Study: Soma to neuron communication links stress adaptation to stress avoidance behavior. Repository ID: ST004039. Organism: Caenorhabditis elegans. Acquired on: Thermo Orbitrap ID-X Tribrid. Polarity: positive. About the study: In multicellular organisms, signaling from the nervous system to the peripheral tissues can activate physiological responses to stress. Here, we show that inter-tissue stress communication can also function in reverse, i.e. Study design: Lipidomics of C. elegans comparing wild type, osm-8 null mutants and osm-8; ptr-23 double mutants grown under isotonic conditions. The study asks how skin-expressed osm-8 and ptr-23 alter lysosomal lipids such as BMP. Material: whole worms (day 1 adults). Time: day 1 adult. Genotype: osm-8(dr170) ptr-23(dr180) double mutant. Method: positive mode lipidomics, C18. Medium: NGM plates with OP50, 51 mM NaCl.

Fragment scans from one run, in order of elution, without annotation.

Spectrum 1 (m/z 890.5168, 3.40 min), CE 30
184.0732 (100)

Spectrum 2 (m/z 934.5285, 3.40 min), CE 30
184.0732 (100)

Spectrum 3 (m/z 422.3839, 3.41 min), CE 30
57.0701 (100), 220.8102 (81), 280.0580 (81), 333.3549 (89)

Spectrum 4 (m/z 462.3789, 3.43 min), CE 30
55.9952 (74), 59.0603 (100), 99.0438 (90), 136.8806 (79)

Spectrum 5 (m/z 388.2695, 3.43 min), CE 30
51.9914 (25), 59.0503 (23), 88.1122 (100), 144.0920 (27)

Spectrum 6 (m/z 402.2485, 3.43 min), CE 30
59.0602 (44), 68.9774 (37), 88.1119 (100), 184.0741 (64), 217.8236 (38)

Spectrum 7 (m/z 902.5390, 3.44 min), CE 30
184.0732 (100)

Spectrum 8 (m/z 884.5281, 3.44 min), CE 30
184.0732 (100)

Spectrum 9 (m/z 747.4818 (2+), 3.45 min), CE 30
184.0732 (100), 184.1702 (11), 202.1083 (7), 216.1224 (17), 260.1482 (6), 555.3446 (6), 596.3867 (6), 640.4270 (6), 676.9211 (5), 747.4814 (47)

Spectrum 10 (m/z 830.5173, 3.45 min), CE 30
184.0732 (100)

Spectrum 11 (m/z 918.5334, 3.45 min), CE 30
184.0732 (100)

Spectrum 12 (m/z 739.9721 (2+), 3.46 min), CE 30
166.1584 (10), 184.0729 (100), 184.1697 (21), 202.1078 (12), 246.1330 (35), 334.7287 (9), 589.3790 (16), 617.9077 (9), 739.9733 (74), 1151.7382 (12)

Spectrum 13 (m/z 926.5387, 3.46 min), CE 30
184.0733 (100), 185.0769 (5)

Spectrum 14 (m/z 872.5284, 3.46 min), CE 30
184.0732 (100), 185.0765 (4), 872.5255 (8)

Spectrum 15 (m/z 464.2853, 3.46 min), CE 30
56.1121 (47), 84.5446 (52), 88.1120 (100), 97.0648 (46), 182.0237 (48), 193.7226 (48)

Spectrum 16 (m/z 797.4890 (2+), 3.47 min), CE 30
166.1591 (15), 184.0731 (100), 184.1690 (27), 202.1077 (22), 216.1229 (64), 385.2697 (16), 797.4875 (99), 1296.7761 (13), 1409.7960 (13), 1410.7932 (13)

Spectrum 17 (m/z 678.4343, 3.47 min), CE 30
184.0732 (100)

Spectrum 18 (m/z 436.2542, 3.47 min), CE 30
99.0434 (100), 101.0599 (90), 123.1176 (79), 184.0746 (93), 225.2313 (92), 272.2731 (89)

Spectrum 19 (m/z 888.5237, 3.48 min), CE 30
184.0732 (100), 185.0760 (4)

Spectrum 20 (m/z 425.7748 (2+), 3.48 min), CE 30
123.1167 (27), 184.0741 (10), 184.1333 (13), 264.6692 (10), 284.1854 (12), 284.6823 (45), 285.1844 (14), 384.7351 (48), 385.2370 (14), 425.7743 (100)

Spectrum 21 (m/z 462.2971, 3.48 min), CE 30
88.1121 (88), 90.0602 (53), 97.0652 (59), 99.0444 (62), 102.1280 (100), 144.1014 (63), 163.1000 (48), 176.8265 (50), 265.2530 (78), 380.2990 (61)

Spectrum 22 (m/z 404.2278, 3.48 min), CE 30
58.7051 (36), 88.1121 (100), 99.0439 (50), 206.3843 (37), 209.3394 (44)

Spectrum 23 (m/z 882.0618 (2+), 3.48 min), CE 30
166.1598 (5), 184.0732 (100), 184.1691 (16), 202.1080 (6), 385.2708 (7), 690.4337 (5), 731.4638 (5), 882.0607 (48), 1578.9724 (6), 1579.9564 (6)

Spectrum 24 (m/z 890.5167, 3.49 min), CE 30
184.0732 (100)

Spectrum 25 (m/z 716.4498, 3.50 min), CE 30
184.0731 (100), 716.4488 (5)

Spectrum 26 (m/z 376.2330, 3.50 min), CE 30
86.9787 (45), 88.1121 (100), 97.0643 (87), 113.0598 (77), 184.0746 (76), 186.1737 (45), 201.0528 (45), 252.8290 (47)

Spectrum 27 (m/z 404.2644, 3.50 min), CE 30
88.1121 (100), 184.0721 (40), 317.9437 (46), 380.2221 (38)

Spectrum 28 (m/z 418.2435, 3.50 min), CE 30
95.0856 (44), 97.0641 (39), 109.1006 (52), 121.1014 (49), 135.1169 (38), 248.2454 (57), 265.2524 (81), 266.2567 (73), 339.2909 (44), 340.2942 (100)

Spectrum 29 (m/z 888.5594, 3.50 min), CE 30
184.0732 (100)

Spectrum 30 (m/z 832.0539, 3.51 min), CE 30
102.0911 (12), 184.0732 (100), 184.1696 (9), 185.0763 (5), 832.0571 (11)
